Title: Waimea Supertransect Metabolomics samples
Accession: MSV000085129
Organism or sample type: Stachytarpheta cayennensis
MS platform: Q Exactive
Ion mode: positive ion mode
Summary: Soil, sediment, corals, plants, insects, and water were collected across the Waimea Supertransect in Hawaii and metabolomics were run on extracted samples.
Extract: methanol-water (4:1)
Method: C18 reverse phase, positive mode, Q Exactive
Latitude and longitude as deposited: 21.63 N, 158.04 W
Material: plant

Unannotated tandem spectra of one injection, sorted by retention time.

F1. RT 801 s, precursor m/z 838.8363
# mz	I
90.9771	260
158.9640	391
226.9513	999
294.9388	57
362.9260	249
430.9134	226
498.9005	26

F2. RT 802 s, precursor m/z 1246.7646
# mz	I
90.9769	158
158.9644	230
226.9513	999
294.9389	55
362.9251	225
430.9130	214
498.9015	58
566.8840	72
634.8746	41
865.2316	25

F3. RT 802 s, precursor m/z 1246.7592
# mz	I
90.9770	169
158.9641	257
226.9512	999
294.9386	36
362.9255	248
430.9136	171
498.9015	52
566.8884	110
634.8774	44
979.5560	24

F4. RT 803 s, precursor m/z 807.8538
# mz	I
195.9709	400
263.9573	839
285.9390	784
303.9506	683
331.9453	614
353.9276	999
371.9375	304
421.9142	752
489.8992	367
557.8870	298

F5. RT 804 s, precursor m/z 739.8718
# mz	I
195.9701	550
235.9625	215
263.9576	999
285.9395	406
303.9508	422
331.9445	760
353.9267	618
399.9332	343
421.9143	436
489.9005	361

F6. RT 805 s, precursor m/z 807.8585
# mz	I
195.9699	374
235.9619	328
263.9577	966
285.9397	922
303.9501	777
331.9458	418
353.9273	999
421.9138	851
489.9003	335
557.8877	291

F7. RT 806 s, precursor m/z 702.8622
# mz	I
90.9771	377
158.9640	481
226.9512	999
294.9386	46
362.9259	202
430.9134	57

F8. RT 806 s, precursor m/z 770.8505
# mz	I
90.9771	327
158.9640	432
226.9512	999
294.9383	47
362.9257	219
430.9132	129

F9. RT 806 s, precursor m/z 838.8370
# mz	I
90.9770	246
158.9639	368
226.9512	999
294.9387	49
362.9258	241
430.9132	210
498.8997	24

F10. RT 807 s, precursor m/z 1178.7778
# mz	I
90.9771	171
158.9640	289
226.9513	999
294.9388	57
362.9252	226
430.9130	229
498.8996	96
566.8879	76
634.8754	39
746.3875	21

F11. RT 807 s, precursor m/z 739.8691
# mz	I
195.9701	436
235.9632	280
263.9578	999
285.9398	671
303.9492	498
331.9454	774
353.9274	564
399.9313	483
421.9131	410
489.9017	260

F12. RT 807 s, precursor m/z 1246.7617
# mz	I
90.9769	193
158.9641	262
226.9512	999
294.9386	36
362.9258	261
430.9150	193
498.9009	71
566.8891	80
634.8720	46
1055.5187	33

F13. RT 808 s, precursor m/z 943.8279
# mz	I
263.9579	168
285.9388	535
303.9498	637
353.9269	999
371.9373	319
421.9140	609
489.9005	289
507.9120	213
557.8900	487
625.8744	375

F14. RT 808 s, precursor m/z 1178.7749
# mz	I
90.9770	198
158.9640	291
226.9513	999
294.9387	58
362.9255	215
430.9137	216
498.9001	90
566.8865	66
634.8726	39
702.8590	27

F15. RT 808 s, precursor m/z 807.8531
# mz	I
195.9706	340
263.9580	784
285.9390	608
303.9503	735
331.9457	556
353.9273	999
399.9332	268
421.9138	583
489.9014	443
557.8912	333

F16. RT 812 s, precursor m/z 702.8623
# mz	I
90.9771	367
158.9639	451
226.9512	999
294.9384	54
362.9258	194
430.9135	60

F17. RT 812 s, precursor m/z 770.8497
# mz	I
90.9771	314
158.9640	412
226.9512	999
294.9385	42
362.9259	208
430.9131	119

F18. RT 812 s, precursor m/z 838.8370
# mz	I
90.9771	264
158.9640	366
226.9513	999
294.9389	54
362.9260	250
430.9135	202
498.8997	26

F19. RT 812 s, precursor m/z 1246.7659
# mz	I
90.9771	173
158.9638	266
226.9512	999
362.9256	237
430.9147	222
498.9018	63
566.8892	73
634.8748	50
684.0761	24
702.8615	46

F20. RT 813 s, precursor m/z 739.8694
# mz	I
195.9704	559
235.9631	244
263.9578	999
285.9396	525
303.9496	569
331.9447	695
353.9275	633
399.9314	447
421.9146	518
489.9015	357

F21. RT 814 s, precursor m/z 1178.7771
# mz	I
90.9770	180
158.9641	330
226.9513	999
294.9393	47
362.9256	245
430.9131	207
498.9022	102
506.2578	18
566.8879	68
634.8770	34

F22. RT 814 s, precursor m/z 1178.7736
# mz	I
90.9771	207
158.9638	287
226.9512	999
294.9385	41
362.9259	206
430.9142	254
498.9031	90
566.8884	63
634.8767	41
854.1357	23

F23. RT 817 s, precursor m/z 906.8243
# mz	I
90.9771	252
158.9640	367
226.9513	999
294.9374	40
362.9259	230
362.9714	12
430.9139	238
498.9024	44
566.8883	11

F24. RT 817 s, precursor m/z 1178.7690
# mz	I
90.9772	159
158.9639	266
226.9513	999
294.9382	43
362.9263	205
430.9132	182
498.9040	88
566.8861	70
634.8699	23
702.8658	23

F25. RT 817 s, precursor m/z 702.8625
# mz	I
90.9771	338
158.9639	445
226.9512	999
294.9385	54
362.9257	207
430.9137	53

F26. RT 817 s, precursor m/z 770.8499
# mz	I
90.9771	300
158.9639	425
226.9512	999
294.9386	48
362.9259	230
430.9135	113

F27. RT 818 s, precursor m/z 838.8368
# mz	I
90.9771	263
158.9640	382
226.9513	999
294.9382	60
362.9258	269
430.9135	222
498.8991	26

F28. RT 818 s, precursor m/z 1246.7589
# mz	I
90.9771	175
158.9640	280
226.9513	999
294.9392	30
362.9258	222
430.9136	206
498.9041	37
566.8864	93
634.8791	33
1106.1321	32

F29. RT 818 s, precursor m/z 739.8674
# mz	I
195.9709	565
235.9633	310
263.9579	999
285.9398	429
303.9502	498
331.9447	741
353.9272	704
399.9326	344
421.9137	544
489.9014	248

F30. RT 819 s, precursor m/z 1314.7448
# mz	I
90.9771	193
158.9637	235
226.9511	999
362.9260	252
430.9139	220
498.9030	65
566.8868	75
634.8723	51
702.8655	35
1051.9960	38

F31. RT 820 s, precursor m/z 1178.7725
# mz	I
90.9770	155
158.9639	293
226.9513	999
294.9388	54
362.9256	245
430.9131	224
498.8996	81
513.1870	20
566.8890	84
634.8726	21

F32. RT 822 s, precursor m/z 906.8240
# mz	I
90.9771	242
158.9640	391
226.9513	999
294.9386	41
362.9260	266
430.9135	235
498.8976	44

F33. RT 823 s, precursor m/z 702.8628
# mz	I
90.9771	354
158.9639	436
226.9512	999
294.9384	54
362.9258	197
430.9131	53

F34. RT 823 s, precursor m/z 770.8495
# mz	I
90.9771	328
158.9640	455
226.9513	999
294.9384	45
362.9261	228
430.9135	119

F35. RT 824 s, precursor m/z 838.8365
# mz	I
90.9771	270
158.9640	366
226.9513	999
294.9385	61
362.9260	252
430.9134	201
498.9012	24

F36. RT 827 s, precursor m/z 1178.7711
# mz	I
90.9771	199
158.9640	329
192.7859	25
226.9512	999
294.9391	30
362.9267	253
430.9127	219
498.9012	98
566.8865	87
850.2304	22

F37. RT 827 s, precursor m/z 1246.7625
# mz	I
90.9771	160
158.9642	272
226.9512	999
294.9386	32
362.9255	266
430.9138	195
498.8983	85
566.8872	74
634.8775	39
1064.2916	31

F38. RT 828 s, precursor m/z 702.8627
# mz	I
90.9771	341
158.9640	449
226.9513	999
294.9382	50
362.9259	212
430.9134	58

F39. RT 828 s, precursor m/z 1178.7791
# mz	I
90.9771	202
158.9640	306
226.9514	999
294.9398	51
362.9260	237
430.9129	212
498.9000	94
566.8917	75
634.8773	47
702.8567	24

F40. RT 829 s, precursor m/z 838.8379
# mz	I
90.9771	275
158.9641	402
226.9514	999
294.9385	55
362.9260	265
430.9136	238
498.9013	27
566.8871	11

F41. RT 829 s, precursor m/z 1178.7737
# mz	I
90.9771	196
158.9640	298
226.9513	999
294.9392	51
362.9256	227
430.9141	192
498.9034	91
566.8876	83
634.8746	28
826.8947	18

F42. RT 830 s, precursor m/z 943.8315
# mz	I
90.9770	194
226.9518	216
285.9394	599
303.9498	580
353.9270	999
421.9149	611
489.9013	285
507.9122	255
557.8876	427
625.8756	322

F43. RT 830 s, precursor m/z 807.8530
# mz	I
195.9708	332
263.9579	768
285.9395	653
303.9498	772
331.9447	494
353.9269	999
399.9313	304
421.9141	601
489.9042	368
557.8929	399

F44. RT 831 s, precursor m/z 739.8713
# mz	I
195.9708	559
235.9634	199
263.9579	999
285.9398	449
303.9510	479
331.9447	684
353.9264	583
399.9319	409
421.9147	477
489.9001	270

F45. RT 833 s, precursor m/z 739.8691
# mz	I
195.9702	564
235.9633	263
263.9574	999
285.9396	614
303.9502	659
331.9448	729
353.9274	651
399.9321	369
421.9138	465
489.9018	268

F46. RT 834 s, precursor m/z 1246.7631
# mz	I
90.9770	184
158.9640	311
226.9512	999
294.9403	39
362.9261	202
430.9129	193
498.9005	76
566.8889	85
634.8728	56
702.8627	31

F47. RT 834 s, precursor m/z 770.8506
# mz	I
90.9771	340
158.9639	410
226.9513	999
294.9386	49
362.9258	231
430.9132	117

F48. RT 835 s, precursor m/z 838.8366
# mz	I
90.9771	255
158.9639	377
226.9513	999
294.9389	55
362.9258	261
430.9132	227
498.8999	31

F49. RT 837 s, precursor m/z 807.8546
# mz	I
195.9703	398
263.9576	786
285.9387	738
303.9504	709
331.9445	553
353.9272	999
399.9312	315
421.9142	727
489.9014	394
557.8913	350

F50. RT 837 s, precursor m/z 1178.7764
# mz	I
90.9770	186
158.9640	311
226.9513	999
294.9393	38
362.9260	280
430.9131	241
498.9014	65
566.8860	79
702.8723	26
838.6349	26

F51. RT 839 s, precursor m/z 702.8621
# mz	I
90.9771	372
158.9639	464
226.9513	999
294.9384	60
362.9258	211
430.9136	69

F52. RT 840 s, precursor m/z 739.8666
# mz	I
195.9709	489
235.9631	245
263.9576	999
285.9402	451
303.9504	516
331.9454	739
353.9263	647
399.9344	366
421.9132	513
489.8990	308

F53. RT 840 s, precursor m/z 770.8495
# mz	I
90.9771	313
158.9640	420
226.9513	999
294.9384	38
362.9259	208
430.9133	115
498.8997	10

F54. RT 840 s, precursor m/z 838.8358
# mz	I
90.9771	261
158.9639	392
226.9512	999
294.9385	58
362.9257	290
430.9133	233
498.9012	31
566.8846	10
